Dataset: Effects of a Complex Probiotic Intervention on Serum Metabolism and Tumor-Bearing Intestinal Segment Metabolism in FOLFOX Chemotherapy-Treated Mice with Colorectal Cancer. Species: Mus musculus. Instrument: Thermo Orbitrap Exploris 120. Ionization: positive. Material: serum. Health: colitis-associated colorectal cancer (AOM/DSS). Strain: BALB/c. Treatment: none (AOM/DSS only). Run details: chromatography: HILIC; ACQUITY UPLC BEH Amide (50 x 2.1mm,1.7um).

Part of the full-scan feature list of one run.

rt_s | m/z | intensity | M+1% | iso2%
276 | 156.070 | 2.1e5 | - | -
276 | 1090.667 | 1.5e5 | - | -
276 | 898.919 | 1.2e6 | 86 | -
276 | 606.943 | 3.1e5 | 80 | -
276 | 848.395 | 2.8e5 | 75 | -
276 | 599.615 | 2.4e5 | 96 | -
276 | 281.049 | 2.1e5 | - | -
276 | 909.910 | 1.3e5 | 71 | -
276 | 266.173 | 8.9e4 | - | -
277 | 304.162 | 1.5e6 | 12 | -
277 | 977.244 | 1.4e5 | - | -
277 | 977.494 | 1.3e5 | - | -
277 | 1093.915 | 1.2e5 | - | -
277 | 275.160 | 1.2e5 | - | -
277 | 433.204 | 1.0e5 | - | -
277 | 290.171 | 8.4e4 | - | -
277 | 402.098 | 7.8e4 | - | -
278 | 262.051 | 5.0e5 | - | -
278 | 982.740 | 3.2e5 | 82 | -
278 | 293.171 | 2.7e5 | - | -
278 | 359.125 | 2.0e5 | 17 | -
278 | 982.488 | 1.9e5 | 172 | -
278 | 1093.293 | 1.8e5 | - | -
278 | 206.055 | 1.6e5 | - | -
278 | 884.388 | 1.3e5 | 91 | -
278 | 375.099 | 1.3e5 | - | -
278 | 247.165 | 1.2e5 | - | -
278 | 386.124 | 8.8e4 | - | -
278 | 1091.167 | 8.5e4 | - | -
278 | 974.150 | 7.3e4 | - | -
279 | 1090.792 | 1.5e5 | 40 | -
279 | 874.438 | 1.2e5 | - | -
279 | 971.708 | 1.2e5 | - | -
279 | 318.203 | 7.6e4 | - | -
279 | 1096.414 | 6.8e4 | 60 | -
279 | 1090.165 | 6.3e4 | - | -
280 | 147.077 | 1.8e6 | - | -
280 | 1092.670 | 2.4e5 | 60 | 27
280 | 1093.416 | 2.1e5 | 33 | 53
280 | 1093.541 | 1.8e5 | - | -
280 | 1095.541 | 1.3e5 | 72 | -
280 | 1092.040 | 1.1e5 | 195 | -
280 | 307.150 | 1.1e5 | - | -
280 | 1094.917 | 8.0e4 | 141 | -
280 | 973.708 | 7.9e4 | - | -
280 | 298.138 | 7.6e4 | - | -
280 | 1090.038 | 7.3e4 | - | -
280 | 159.113 | 6.3e4 | - | -
280 | 276.156 | 1.0e6 | 12 | -
280 | 217.155 | 2.2e5 | - | -
280 | 318.130 | 1.4e5 | - | -
280 | 1092.291 | 1.1e5 | - | -
280 | 1094.039 | 9.3e4 | 86 | 98
280 | 874.339 | 8.9e4 | - | -
280 | 262.140 | 8.5e4 | - | -
280 | 1094.164 | 8.2e4 | 79 | -
280 | 1098.038 | 7.8e4 | 85 | -
281 | 221.150 | 9.3e5 | 9 | -
281 | 971.375 | 1.2e5 | - | -
281 | 239.001 | 8.9e4 | - | -
281 | 973.818 | 8.7e4 | - | -
281 | 876.737 | 8.2e4 | - | -
282 | 156.068 | 2.2e5 | - | -
282 | 289.140 | 1.9e5 | 18 | -
282 | 111.075 | 1.2e5 | - | -
282 | 876.638 | 9.0e4 | - | -
282 | 241.031 | 8.4e4 | - | -
282 | 370.074 | 7.0e4 | - | -
282 | 876.837 | 6.4e4 | - | -
282 | 198.135 | 6.2e4 | - | -
283 | 427.095 | 2.4e5 | 14 | -
283 | 156.084 | 2.0e5 | - | -
283 | 399.145 | 1.5e5 | - | -
283 | 971.597 | 1.3e5 | - | -
283 | 971.818 | 1.1e5 | - | -
283 | 1093.790 | 1.1e5 | 75 | -
283 | 1095.915 | 1.1e5 | - | -
283 | 971.929 | 9.7e4 | - | -
283 | 1098.288 | 9.1e4 | - | -
283 | 1090.292 | 8.4e4 | 93 | -
283 | 974.260 | 6.9e4 | - | -
283 | 1096.289 | 6.5e4 | - | -
283 | 375.224 | 8.7e5 | - | -
283 | 157.074 | 3.2e5 | - | -
283 | 204.147 | 1.4e5 | - | -
283 | 1090.417 | 1.0e5 | - | -
283 | 973.928 | 8.3e4 | - | -
283 | 1098.413 | 7.4e4 | - | -
283 | 82.053 | 7.3e4 | - | -
283 | 200.023 | 7.0e4 | - | -
284 | 110.071 | 2.1e6 | - | -
284 | 613.159 | 3.5e5 | - | -
284 | 971.486 | 1.3e5 | - | -
284 | 1090.542 | 1.3e5 | 102 | -
284 | 969.595 | 6.9e4 | - | -
284 | 973.488 | 6.7e4 | - | -
285 | 216.134 | 7.8e4 | - | -
286 | 242.642 | 1.5e6 | 22 | -
286 | 70.065 | 7.6e5 | - | -
286 | 484.277 | 2.5e5 | - | -
286 | 203.163 | 6.9e4 | - | -
287 | 156.085 | 2.3e5 | - | -
287 | 973.377 | 8.5e4 | - | -
287 | 614.162 | 8.4e4 | - | -
287 | 974.039 | 8.3e4 | - | -
287 | 205.155 | 7.3e5 | 10 | -
287 | 133.090 | 8.2e4 | - | -
288 | 218.150 | 2.4e5 | - | -
288 | 134.094 | 1.1e5 | - | -
288 | 172.108 | 7.6e4 | - | -
288 | 145.097 | 7.0e4 | - | -
290 | 279.686 | 1.5e5 | 34 | -
290 | 177.061 | 7.2e4 | - | -
290 | 70.065 | 1.1e6 | 5 | -
290 | 874.538 | 1.3e5 | - | -
290 | 160.108 | 9.6e4 | - | -
290 | 155.079 | 6.4e4 | - | -
291 | 188.139 | 9.6e5 | 8 | -
291 | 874.738 | 9.6e4 | - | -
291 | 301.152 | 9.5e4 | - | -
291 | 875.941 | 7.5e4 | - | -
292 | 175.127 | 2.3e5 | - | -
292 | 133.103 | 1.3e5 | - | -
292 | 1038.772 | 9.8e4 | - | -
293 | 106.086 | 1.5e5 | - | -
293 | 189.135 | 2.3e6 | 8 | -
293 | 174.124 | 6.0e5 | - | -
293 | 319.161 | 2.6e5 | 16 | -
293 | 130.097 | 1.7e5 | - | -
293 | 876.241 | 1.6e5 | - | -
293 | 260.172 | 9.6e4 | - | -
293 | 1038.896 | 8.8e4 | - | -
293 | 1039.146 | 6.4e4 | - | -
294 | 84.081 | 1.2e6 | - | -
294 | 240.111 | 4.3e5 | - | -
294 | 521.021 | 1.8e5 | 71 | -
294 | 874.639 | 1.5e5 | - | -
294 | 876.341 | 1.3e5 | - | -
294 | 876.040 | 9.9e4 | 120 | -
294 | 133.092 | 8.0e4 | - | -
294 | 204.134 | 6.7e4 | - | -
294 | 874.836 | 6.3e4 | - | -
294 | 694.360 | 6.3e4 | - | -
295 | 260.197 | 2.1e5 | - | -
295 | 521.272 | 1.8e5 | - | -
296 | 176.116 | 5.3e5 | - | -
296 | 1093.169 | 2.6e5 | - | -
296 | 971.263 | 7.9e4 | - | -
296 | 116.076 | 6.3e4 | - | -
296 | 84.081 | 1.5e6 | - | -
296 | 129.102 | 4.1e5 | - | -
296 | 175.129 | 3.0e5 | - | -
296 | 1092.920 | 2.8e5 | - | -
296 | 158.092 | 2.3e5 | - | -
296 | 191.077 | 2.0e5 | - | -
296 | 116.075 | 1.5e5 | - | -
296 | 156.070 | 1.5e5 | - | -
296 | 148.110 | 1.4e5 | - | -
296 | 1090.917 | 1.4e5 | - | -
296 | 133.104 | 1.2e5 | - | -
296 | 157.108 | 9.1e4 | - | -
296 | 185.069 | 7.9e4 | - | -
297 | 1093.044 | 2.9e5 | - | -
297 | 272.018 | 1.4e5 | - | -
297 | 972.039 | 7.0e4 | - | -
298 | 1092.795 | 2.8e5 | - | -
298 | 144.102 | 1.6e5 | - | -
298 | 158.165 | 8.3e4 | - | -
298 | 89.107 | 6.2e4 | - | -
298 | 190.157 | 6.2e4 | - | -
299 | 84.081 | 1.3e6 | 6 | -
299 | 72.081 | 3.9e5 | - | -
299 | 147.105 | 1.3e5 | - | -
299 | 147.119 | 1.3e5 | - | -
299 | 969.593 | 7.8e4 | - | -
299 | 169.094 | 2.1e5 | - | -
299 | 175.106 | 1.2e5 | - | -
300 | 147.107 | 9.6e4 | - | -
300 | 391.961 | 6.8e4 | - | -
301 | 357.250 | 4.3e5 | 16 | -
301 | 208.156 | 2.0e5 | - | -
301 | 876.440 | 1.3e5 | - | -
302 | 297.145 | 1.0e5 | - | -
302 | 973.266 | 6.8e4 | 110 | -
302 | 151.062 | 1.0e5 | - | -
303 | 152.071 | 1.4e5 | - | -
304 | 369.250 | 1.0e5 | - | -
304 | 1095.291 | 6.5e4 | 62 | -
305 | 175.143 | 1.4e6 | 9 | -
305 | 109.076 | 1.1e5 | - | -
305 | 309.166 | 1.6e6 | 14 | 2
305 | 151.626 | 3.7e5 | 19 | -
305 | 876.141 | 1.3e5 | - | -
306 | 298.187 | 2.9e5 | 13 | -
309 | 223.045 | 6.9e4 | - | -
310 | 74.060 | 5.7e5 | - | -
310 | 197.988 | 9.0e4 | - | -
311 | 126.055 | 3.3e5 | - | -
311 | 156.069 | 1.3e5 | - | -
311 | 156.070 | 1.1e5 | - | -
